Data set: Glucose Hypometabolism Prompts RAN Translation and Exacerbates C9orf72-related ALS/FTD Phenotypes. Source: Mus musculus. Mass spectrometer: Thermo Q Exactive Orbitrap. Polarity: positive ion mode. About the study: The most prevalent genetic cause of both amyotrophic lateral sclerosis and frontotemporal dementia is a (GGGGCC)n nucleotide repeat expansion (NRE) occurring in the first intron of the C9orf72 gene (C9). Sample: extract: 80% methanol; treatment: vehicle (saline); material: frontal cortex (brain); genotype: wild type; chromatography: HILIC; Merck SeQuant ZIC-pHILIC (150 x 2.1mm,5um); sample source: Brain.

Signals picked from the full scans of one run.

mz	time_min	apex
443.182	7.59	2.3e4
228.195	7.59	2.2e4
286.104	7.62	2.3e5
151.057	7.62	5.7e4
175.107	7.62	3.6e4
265.176	7.62	3.4e4
340.144	7.62	3.4e4
311.033	7.62	3.1e4
276.143	7.62	3.0e4
176.091	7.62	2.6e4
276.024	7.62	2.4e4
146.980	7.64	2.6e5
224.112	7.64	7.8e4
165.102	7.64	4.6e4
174.038	7.64	3.7e4
235.079	7.64	2.3e4
150.112	7.66	1.7e5
283.139	7.66	1.2e5
122.060	7.66	4.5e4
168.065	7.68	2.1e5
86.060	7.68	1.8e5
152.056	7.68	1.2e5
102.055	7.68	1.0e5
112.039	7.68	3.5e4
186.075	7.68	3.4e4
189.123	7.68	3.2e4
352.122	7.68	2.9e4
217.153	7.68	2.6e4
214.144	7.68	2.4e4
147.055	7.68	2.1e4
129.102	7.70	3.4e5
262.175	7.70	1.2e5
448.188	7.70	7.5e4
196.096	7.70	7.3e4
183.061	7.70	6.8e4
112.112	7.70	6.0e4
193.143	7.70	5.1e4
219.079	7.70	4.4e4
309.137	7.70	4.2e4
135.055	7.70	4.0e4
152.081	7.70	3.9e4
212.148	7.70	3.9e4
83.063	7.70	3.3e4
97.039	7.70	3.1e4
148.060	7.72	1.3e5
329.620	7.72	1.1e5
181.096	7.72	9.9e4
203.102	7.72	7.1e4
167.081	7.72	6.1e4
261.180	7.72	4.2e4
249.067	7.72	3.5e4
186.148	7.72	2.8e4
227.122	7.72	2.7e4
177.035	7.72	2.6e4
371.149	7.74	2.8e5
211.112	7.74	1.2e5
150.077	7.74	8.6e4
148.042	7.74	6.8e4
172.133	7.74	4.8e4
369.096	7.74	3.7e4
175.086	7.74	2.9e4
375.208	7.74	2.9e4
214.126	7.74	2.9e4
230.093	7.74	2.8e4
333.049	7.74	2.5e4
154.133	7.76	2.7e5
288.202	7.76	2.4e5
303.071	7.76	2.2e5
73.039	7.76	1.4e5
160.107	7.76	1.4e5
326.125	7.76	1.3e5
416.190	7.76	8.3e4
195.112	7.76	7.6e4
165.113	7.76	5.9e4
153.102	7.76	5.5e4
513.185	7.76	5.0e4
216.088	7.76	3.6e4
234.169	7.76	3.5e4
264.153	7.76	3.4e4
589.170	7.76	3.3e4
635.277	7.76	3.3e4
278.193	7.76	3.0e4
515.163	7.76	2.7e4
163.086	7.76	2.3e4
167.053	7.79	2.4e5
224.077	7.79	2.2e5
90.066	7.79	2.0e5
438.172	7.79	1.8e5
146.069	7.79	1.3e5
244.056	7.79	9.8e4
134.068	7.79	7.5e4
174.112	7.79	6.8e4
189.035	7.79	6.7e4
210.112	7.79	5.2e4
424.201	7.79	4.2e4
140.081	7.79	3.6e4
601.331	7.79	3.0e4
361.167	7.79	2.9e4
185.128	7.79	2.8e4
138.066	7.79	2.8e4
165.136	7.79	2.6e4
225.122	7.79	2.5e4
102.066	7.81	2.4e5
199.038	7.81	9.5e4
507.167	7.81	7.8e4
139.017	7.81	6.2e4
157.071	7.81	5.8e4
120.065	7.81	5.5e4
491.190	7.81	4.4e4
162.098	7.81	4.2e4
283.115	7.81	2.8e4
164.081	7.81	2.8e4
575.245	7.81	2.5e4
142.049	7.81	2.5e4
119.081	7.81	2.4e4
248.163	7.81	2.1e4
227.094	7.83	3.0e5
283.122	7.83	2.0e5
205.112	7.83	1.7e5
287.093	7.83	1.1e5
147.076	7.83	8.3e4
276.125	7.83	7.2e4
330.058	7.83	5.8e4
461.192	7.83	5.7e4
230.139	7.83	4.5e4
126.102	7.83	3.5e4
318.162	7.83	3.5e4
79.989	7.83	3.3e4
344.158	7.83	3.0e4
213.122	7.85	2.0e5
151.096	7.85	1.8e5
148.133	7.85	1.4e5
144.101	7.85	1.3e5
188.077	7.85	8.0e4
227.107	7.85	6.2e4
99.055	7.85	5.6e4
131.081	7.85	5.1e4
284.159	7.85	5.0e4
334.182	7.85	4.8e4
158.164	7.85	3.6e4
407.183	7.85	3.6e4
293.166	7.85	2.9e4
184.107	7.85	2.5e4
235.114	7.87	3.4e5
385.074	7.87	5.5e4
129.065	7.87	5.5e4
251.138	7.87	5.0e4
252.143	7.87	4.6e4
234.132	7.87	3.2e4
493.231	7.87	2.8e4
143.106	7.87	2.1e4
166.107	7.89	3.0e5
155.081	7.89	1.5e5
269.123	7.89	8.8e4
273.069	7.89	7.9e4
400.242	7.89	3.9e4
219.097	7.89	3.5e4
238.143	7.89	3.1e4
230.230	7.89	2.7e4
186.148	7.89	2.7e4
635.195	7.91	6.5e4
224.112	7.91	5.5e4
194.084	7.91	4.7e4
260.196	7.91	4.2e4
239.138	7.91	4.1e4
266.149	7.91	3.8e4
99.080	7.91	3.1e4
261.143	7.91	2.9e4
319.138	7.91	2.1e4
114.055	7.93	5.6e4
113.090	7.93	2.4e4
218.101	7.93	2.2e4
190.107	7.95	1.1e5
216.122	7.95	5.2e4
339.131	7.95	4.7e4
305.161	7.95	4.6e4
233.914	7.95	3.9e4
246.093	7.95	2.9e4
115.050	7.95	2.7e4
163.125	7.95	2.4e4
252.014	7.95	2.3e4
117.102	7.97	1.3e5
103.086	7.97	1.3e5
135.002	7.97	5.8e4
192.122	7.97	5.7e4
170.117	7.97	3.2e4
334.963	7.97	3.0e4
236.037	7.97	2.8e4
76.039	7.97	2.3e4
152.070	7.99	3.1e5
215.138	7.99	2.1e5
228.096	7.99	5.4e4
228.195	7.99	3.7e4
245.148	7.99	3.4e4
92.070	7.99	2.5e4
247.003	7.99	2.5e4
251.184	7.99	2.3e4
118.080	8.01	5.7e4
163.139	8.01	2.5e4
393.296	8.01	2.2e4
